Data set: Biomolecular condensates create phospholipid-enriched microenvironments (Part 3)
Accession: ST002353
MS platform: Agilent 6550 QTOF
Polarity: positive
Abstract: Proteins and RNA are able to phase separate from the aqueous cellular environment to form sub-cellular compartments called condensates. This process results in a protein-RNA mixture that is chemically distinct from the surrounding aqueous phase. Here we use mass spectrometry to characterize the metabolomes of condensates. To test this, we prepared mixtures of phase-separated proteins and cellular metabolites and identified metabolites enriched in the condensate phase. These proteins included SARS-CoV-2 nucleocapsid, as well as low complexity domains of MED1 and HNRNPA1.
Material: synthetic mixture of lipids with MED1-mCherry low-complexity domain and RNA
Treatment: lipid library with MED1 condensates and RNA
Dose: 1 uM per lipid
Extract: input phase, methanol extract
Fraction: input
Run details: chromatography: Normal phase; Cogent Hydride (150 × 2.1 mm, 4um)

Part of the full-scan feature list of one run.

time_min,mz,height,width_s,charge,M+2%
2.41,378.239,1.1e5,5,1,-
2.42,248.237,1.4e5,8,1,-
2.42,242.052,1.2e5,7,1,10
2.42,262.253,7.9e4,11,1,-
2.42,88.039,6.7e4,7,-,-
2.44,206.103,9.8e5,11,1,2
2.44,311.185,1.1e5,11,-,-
2.44,311.200,8.6e4,11,-,-
2.44,424.451,4.6e4,5,1,-
2.46,220.206,1.4e5,8,1,-
2.46,234.221,9.4e4,10,1,-
2.46,396.420,7.5e4,5,1,-
2.46,326.378,6.6e4,5,-,-
2.46,290.284,5.5e4,12,-,-
2.46,360.362,5.2e4,6,-,-
2.47,340.357,1.3e5,5,1,-
2.47,332.331,1.3e5,5,1,-
2.47,368.389,1.0e5,5,1,-
2.47,97.064,5.4e4,21,-,-
2.47,298.346,4.3e4,5,-,-
2.49,312.326,1.8e5,5,1,-
2.49,206.191,8.1e4,8,-,-
2.49,304.300,6.4e4,14,-,-
2.49,250.144,5.7e4,6,1,-
2.49,292.226,5.6e4,8,-,-
2.51,242.285,2.3e5,4,1,-
2.51,284.295,1.7e5,5,1,-
2.51,271.061,9.4e4,6,1,15
2.51,117.048,8.7e4,6,-,-
2.51,192.175,7.4e4,8,-,-
2.52,350.059,3.4e5,5,1,19
2.52,256.264,8.7e4,4,1,-
2.52,209.201,6.1e4,5,-,-
2.52,258.242,4.9e4,4,-,-
2.52,316.321,4.5e4,4,-,-
2.54,219.175,6.3e5,4,-,-
2.54,262.181,3.9e5,5,1,-
2.54,195.186,9.2e4,4,-,-
2.54,228.232,8.3e4,4,-,-
2.54,262.214,6.3e4,6,-,-
2.54,178.159,5.2e4,7,1,-
2.54,163.075,4.6e4,5,-,-
2.54,264.196,4.4e4,7,-,-
2.56,266.212,4.9e5,5,1,-
2.56,181.170,9.2e4,4,-,-
2.56,137.096,6.9e4,7,-,-
2.56,288.290,6.2e4,5,-,-
2.57,279.207,4.4e6,4,1,2
2.57,244.206,3.2e5,4,-,-
2.57,214.180,1.3e5,6,-,-
2.57,348.043,1.0e5,8,1,-
2.57,290.269,8.8e4,4,-,-
2.57,211.181,7.7e4,4,-,-
2.57,164.143,6.1e4,6,-,-
2.57,302.305,4.9e4,3,-,-
2.59,274.274,2.0e5,4,1,-
2.59,226.180,1.6e5,5,-,-
2.59,254.175,1.4e5,5,-,-
2.59,167.154,1.3e5,4,-,-
2.59,242.176,5.6e4,6,-,-
2.61,277.192,1.6e7,4,1,-
2.61,295.202,3.1e5,5,1,-
2.61,282.207,2.7e5,5,-,-
2.61,130.159,2.7e5,5,-,-
2.61,153.138,1.2e5,4,-,-
2.61,153.090,5.1e4,5,-,-
2.62,170.117,2.1e5,8,1,-
2.62,275.175,2.1e5,5,-,-
2.62,238.180,5.1e4,9,-,-
2.64,198.148,1.8e5,5,-,-
2.64,139.122,1.6e5,5,-,-
2.64,590.206,1.6e5,10,1,-
2.64,573.180,1.4e5,11,1,10
2.64,182.066,1.3e5,10,-,-
2.64,123.079,1.1e5,6,-,-
2.64,185.164,9.2e4,3,-,-
2.64,182.153,8.4e4,5,-,-
2.64,220.169,6.8e4,14,-,-
2.64,158.093,6.6e4,4,-,-
2.64,168.011,5.1e4,11,-,-
2.66,235.180,5.2e5,5,-,-
2.66,125.106,1.3e5,5,-,-
2.66,139.086,1.0e5,5,-,-
2.66,362.058,7.7e4,6,-,-
2.66,466.175,7.0e4,10,-,-
2.66,478.097,7.0e4,5,1,28
2.66,208.046,6.5e4,7,-,-
2.67,557.096,4.6e5,5,1,27
2.67,403.083,5.6e4,5,1,-
2.69,138.091,9.8e4,5,-,-
2.69,116.107,9.1e4,5,-,-
2.71,331.260,3.0e5,6,1,-
2.71,764.136,9.8e4,6,1,39
2.71,196.133,8.3e4,6,-,-
2.72,516.208,1.7e5,12,1,12
2.72,155.082,1.5e5,6,-,-
2.72,154.123,9.7e4,4,-,-
2.72,125.071,6.6e4,6,-,-
2.72,102.127,6.1e4,6,-,-
2.72,521.163,4.8e4,13,1,-
2.77,311.191,1.4e5,12,-,-
2.77,134.081,6.5e4,16,-,-
2.77,347.017,6.3e4,5,-,-
2.77,223.118,5.5e4,16,-,-
2.77,317.056,4.5e4,10,-,-
2.79,192.088,1.5e6,11,1,2
2.79,292.115,6.1e4,9,-,-
2.79,143.073,4.9e4,9,-,-
2.80,307.114,1.1e5,8,-,-
2.80,639.108,5.7e4,6,-,-
2.82,293.100,1.7e7,8,1,2
2.82,176.092,1.6e5,8,1,-
2.82,160.061,1.4e5,8,-,-
2.82,158.082,1.4e5,9,-,-
2.82,159.078,6.2e4,7,-,-
2.82,371.076,5.9e4,8,-,-
2.82,132.066,5.7e4,8,-,-
2.84,187.072,6.9e4,6,-,-
2.84,212.151,4.8e4,7,-,-
2.85,195.124,6.3e5,8,-,-
2.85,144.066,6.8e4,26,-,-
2.85,930.191,6.0e4,149,1,-
2.87,174.077,2.1e6,10,-,-
2.92,325.211,1.0e5,31,-,-
2.95,294.188,3.3e5,37,-,-
2.95,209.129,6.8e4,24,-,-
2.95,420.339,5.6e4,51,-,-
3.00,262.140,1.8e5,14,1,-
3.00,790.591,6.6e4,29,1,-
3.00,225.160,4.4e4,24,-,-
3.05,307.120,9.6e4,57,-,-
3.05,132.075,5.2e4,30,-,-
3.07,139.061,2.5e5,16,1,-
3.07,121.051,1.4e5,16,-,-
3.07,904.694,4.8e4,24,1,-
3.10,259.142,6.9e4,17,-,-
3.19,160.070,1.4e5,30,-,-
3.19,131.091,6.3e4,30,-,-
3.19,260.176,4.5e4,30,-,-
3.27,167.101,4.9e4,14,-,-
3.32,239.158,2.6e6,13,1,2
3.32,256.185,6.3e5,13,1,-
3.32,245.122,6.3e4,12,-,-
3.33,189.097,2.5e5,29,-,-
3.33,261.140,1.3e5,13,-,-
3.35,247.103,4.6e4,30,-,-
3.40,250.132,7.2e4,14,-,-
3.40,834.617,5.3e4,34,-,-
3.48,293.171,1.5e6,310,-,-
3.48,237.113,2.5e5,208,1,-
3.48,948.719,4.9e4,26,1,-
3.56,260.166,4.6e4,210,-,-
3.56,129.067,4.5e4,248,-,-
3.62,293.101,1.7e7,296,1,2
3.62,160.061,1.5e5,263,-,-
3.62,187.072,1.4e5,266,-,-
3.62,247.093,5.4e4,254,-,-
3.62,220.170,4.2e4,96,-,-
3.63,131.082,7.2e4,190,-,-
3.70,262.129,6.9e4,20,-,-
3.76,60.044,4.3e4,439,-,-
3.81,227.176,1.2e5,25,1,-
3.83,300.203,3.8e6,19,1,2
3.85,283.176,2.5e6,19,1,2
3.85,305.158,2.2e5,19,1,-
3.96,992.746,4.4e4,28,1,-
4.13,294.209,1.4e5,7,-,-
4.24,189.087,3.0e5,262,-,-
4.26,159.077,1.1e5,182,-,-
4.56,349.184,9.7e4,20,-,-
4.57,327.202,7.0e5,22,1,3
4.59,344.229,4.2e6,22,1,2
4.87,294.209,1.4e5,4,-,-
4.92,265.140,9.0e4,18,-,-
4.96,172.097,1.2e5,18,-,-
5.14,215.103,5.5e4,19,-,-
5.27,1080.799,4.5e4,25,1,-
5.32,388.256,1.8e6,17,1,3
5.32,371.228,9.9e4,19,1,-
5.43,294.209,1.2e5,7,-,-
5.63,292.114,8.2e4,74,-,-
5.76,571.430,7.7e4,15,2,-
5.78,1124.825,5.8e4,13,1,-
5.95,432.282,9.6e5,15,1,4
6.15,1168.850,4.9e4,14,1,-
6.16,593.443,1.1e5,14,2,-
6.18,194.103,1.0e5,12,-,-
6.28,321.130,1.9e5,14,1,-
6.31,143.082,6.4e4,258,-,-
6.31,579.428,5.0e4,15,2,-
6.33,294.209,1.2e5,8,-,-
6.49,476.308,5.5e5,12,1,4
6.49,300.290,8.1e4,13,-,-
6.51,615.457,1.5e5,13,2,-
6.66,453.344,1.1e5,11,1,-
6.66,601.441,6.6e4,13,2,-
6.72,272.259,2.0e5,14,1,-
6.72,371.077,7.5e4,321,-,-
6.84,637.470,1.6e5,12,2,-
6.96,623.454,6.4e4,13,2,-
6.97,520.333,2.7e5,12,1,-
7.14,659.483,1.4e5,14,2,-
7.14,901.238,4.4e4,22,-,-
7.16,921.244,1.2e5,17,1,-
7.16,609.146,4.3e4,20,-,-
7.17,317.057,7.6e4,17,-,-
7.22,134.081,1.9e5,12,-,-
7.27,645.467,6.2e4,12,2,-
7.37,351.153,4.3e4,88,-,-
7.42,564.360,1.6e5,12,1,-
7.42,681.496,1.5e5,12,2,-
7.54,667.481,6.3e4,12,2,-
7.60,235.093,3.4e5,39,1,-
7.67,703.509,1.3e5,12,2,-
7.72,294.178,1.5e5,110,-,-
7.77,427.389,4.6e4,11,-,-
7.80,689.493,4.8e4,12,2,-
7.83,608.386,9.8e4,12,1,-
7.88,194.103,3.5e6,10,1,1
7.88,148.097,4.3e4,10,-,-
7.90,399.358,6.2e4,11,1,-
7.92,725.522,8.7e4,11,2,-
7.93,265.068,6.0e4,12,-,-
7.95,132.102,8.7e4,9,-,-
8.06,371.327,1.8e5,10,1,-
8.08,557.098,6.1e4,29,-,-
8.10,176.055,1.6e5,16,1,-
8.11,190.072,9.5e4,17,-,-
8.18,747.535,5.4e4,13,2,-
8.23,652.412,6.9e4,12,1,-
8.28,343.296,3.5e5,10,1,3
8.31,315.081,1.3e6,61,1,3
8.31,122.081,4.4e4,77,-,-
8.33,343.112,1.2e5,16,1,-
8.48,178.071,1.5e5,12,1,-
8.48,274.104,4.9e4,23,-,-
8.56,180.087,7.7e5,13,1,2
8.56,237.221,4.2e4,139,-,-
8.58,225.149,2.7e5,123,1,-
8.58,238.154,4.3e4,24,-,-
8.63,325.202,2.2e5,125,1,5
8.63,696.438,4.6e4,15,1,-
8.64,221.118,8.0e4,298,-,-
8.64,118.086,6.8e4,18,1,-
8.66,294.206,1.8e5,123,-,-
8.66,219.138,4.5e4,83,-,-
8.68,311.186,2.9e5,102,1,-
8.69,251.237,9.2e4,131,1,-
8.76,264.083,7.4e5,11,1,2
8.76,185.092,6.4e4,16,1,-
8.76,306.130,5.3e4,33,-,-
8.76,131.045,4.7e4,12,-,-
8.78,286.065,8.5e4,12,1,-
8.78,234.085,8.4e4,12,-,-
8.78,155.082,4.9e4,17,1,-
8.83,622.445,2.5e5,10,1,8
8.88,134.045,2.4e5,14,1,-
8.88,88.039,7.1e4,14,-,-
8.99,355.012,1.4e5,10,1,60
8.99,359.008,4.8e4,10,1,-
9.01,289.115,9.0e4,9,1,-
9.01,223.206,6.9e4,131,-,-
9.01,231.061,6.6e4,9,1,-
9.01,473.265,4.7e4,121,1,-
9.12,321.130,2.2e6,73,1,2
9.14,349.018,5.5e5,13,1,41
9.14,697.028,6.1e4,12,1,80
9.22,122.096,6.4e4,111,1,-
9.24,351.229,6.4e5,91,1,-
9.24,59.060,5.8e5,84,1,-
9.24,383.255,2.6e5,66,1,5
9.24,368.255,2.1e5,72,-,-
9.26,369.241,2.2e5,57,1,-
9.26,335.233,9.3e4,77,-,-
9.26,210.135,7.1e4,11,1,-
9.26,547.520,4.6e4,12,1,10
9.27,343.111,1.2e5,25,1,-
9.29,164.092,5.4e5,8,1,2
9.29,412.282,5.3e4,46,-,-
9.30,367.094,7.4e4,12,1,-
9.32,519.489,9.1e4,10,1,-
9.34,517.473,6.2e4,10,1,-
9.36,290.269,1.5e5,9,1,-
9.36,503.457,4.3e4,10,-,-
9.39,655.124,4.3e4,14,-,-
9.40,329.097,1.2e6,24,1,-
9.40,291.129,5.2e4,13,-,-
9.44,510.319,5.8e4,10,-,-
9.45,307.116,2.0e7,20,1,3
9.45,365.168,9.7e5,27,1,-
9.45,203.103,1.7e5,24,-,-
9.45,385.091,1.2e5,15,1,-
9.45,174.076,1.1e5,17,-,-
9.45,201.087,9.1e4,24,-,-
9.49,261.108,8.7e4,17,-,-
9.50,443.233,4.8e4,11,-,-
9.55,263.088,4.7e5,14,1,-
9.59,249.109,5.7e5,14,1,-
9.62,205.082,7.9e4,22,-,-
9.67,315.081,1.2e5,8,1,-
9.69,293.099,1.1e6,8,1,2
9.69,368.255,1.7e5,42,-,-
9.69,360.363,5.6e4,11,1,-
9.69,412.281,4.6e4,42,1,-
9.72,127.050,7.6e4,9,-,-
9.72,203.067,5.6e4,9,-,-
9.79,332.331,1.8e5,11,1,-
9.79,423.431,4.4e4,12,1,-
9.82,292.115,9.6e6,11,1,2
9.82,350.167,1.9e5,11,1,-
9.84,314.096,3.3e5,17,-,-
9.84,188.103,4.5e4,12,-,-
9.87,217.082,7.0e5,11,1,-
9.87,189.087,7.2e4,11,-,-
9.88,636.143,7.1e4,7,-,-
9.90,395.400,8.5e4,10,1,-
9.92,304.300,1.4e5,10,1,-
9.93,345.036,5.3e4,9,-,-
9.95,266.212,5.4e4,31,1,-
9.95,346.021,5.1e4,10,-,-
9.97,309.093,1.6e5,10,1,-
9.97,367.147,5.1e4,10,-,-
10.00,219.174,1.0e5,12,1,-
10.00,368.425,9.2e4,11,1,-
10.00,316.321,8.6e4,11,1,-
10.00,185.092,5.9e4,22,-,-
10.02,351.228,4.0e5,41,1,4
10.02,383.254,2.0e5,40,1,-
10.02,369.241,2.0e5,39,1,-
10.03,59.059,4.3e5,43,1,-
10.03,367.094,7.4e4,18,-,-
10.07,230.248,1.1e5,11,1,-
10.08,262.180,4.3e4,13,-,-
10.12,288.290,2.8e5,9,1,3
10.13,279.207,1.2e6,11,1,2
10.16,155.082,1.2e6,9,1,-
10.18,274.274,6.1e4,10,-,-
10.25,295.203,1.3e5,13,1,-
10.28,173.092,4.9e4,31,-,-
10.31,607.159,4.3e5,9,1,22
10.31,284.331,8.1e4,11,-,-
10.31,899.248,5.0e4,9,1,-
10.40,125.071,3.0e5,9,1,-
10.40,183.076,7.1e4,9,-,-
10.41,277.192,5.0e6,10,1,-
10.41,130.159,1.1e6,8,1,-
10.41,199.119,1.7e5,15,-,-
10.41,182.190,8.5e4,9,-,-
10.41,234.109,6.7e4,10,-,-
10.43,275.175,6.0e4,11,-,-
10.45,335.233,1.8e5,28,1,-
10.45,369.384,1.0e5,9,1,-
10.46,118.086,8.9e4,11,-,-
10.53,235.180,8.0e4,9,-,-
10.56,331.046,3.9e5,12,1,-
10.58,623.137,7.8e5,17,1,6
10.58,661.083,8.8e4,10,-,-
10.58,185.092,6.4e4,6,-,-
10.58,99.055,4.9e4,4,-,-
10.58,371.075,4.6e4,17,-,-
10.60,293.167,1.5e6,26,-,-
10.60,953.174,1.9e5,11,1,-
10.61,210.134,2.8e5,5,-,-
10.63,122.082,7.8e5,7,1,-
10.63,338.292,4.5e4,7,-,-
10.64,915.228,3.8e5,17,1,11
10.66,192.160,1.6e5,5,-,-
10.70,351.152,7.6e5,9,1,-
10.70,59.060,1.2e5,10,-,-
10.71,315.081,6.3e5,9,1,-
10.74,202.181,5.7e5,7,1,-
10.83,132.066,1.1e5,27,-,-
10.84,160.061,3.4e5,27,-,-
10.86,293.101,2.3e7,46,1,3
10.88,247.093,6.7e4,36,-,-
10.94,331.045,2.6e5,6,-,-
10.96,235.093,3.5e6,6,1,-
10.96,237.109,8.9e4,7,-,-
10.96,857.220,5.4e4,5,-,-
11.01,352.154,5.4e4,134,-,-
11.09,187.072,1.6e6,10,1,-
11.11,276.217,1.2e5,14,-,-
11.12,249.108,1.6e5,11,1,-
11.19,118.086,2.8e5,40,-,-
11.22,368.255,8.0e4,148,-,-
11.24,352.232,5.3e4,180,-,-
11.26,177.087,1.8e5,10,-,-
11.32,351.228,2.5e5,179,-,-
11.77,370.163,4.0e5,10,1,3
11.77,191.103,1.3e5,10,1,-
12.04,365.167,2.7e5,148,1,-
12.04,148.097,6.7e4,10,-,-
12.07,189.087,1.5e5,186,-,-
12.07,335.233,5.0e4,181,-,-
12.08,177.088,1.2e6,10,1,1
12.10,59.059,3.1e5,177,-,-
12.12,173.092,4.5e4,149,-,-
12.20,201.135,1.6e5,12,1,-
12.22,205.119,8.1e4,10,-,-
12.40,383.254,1.3e5,180,1,-
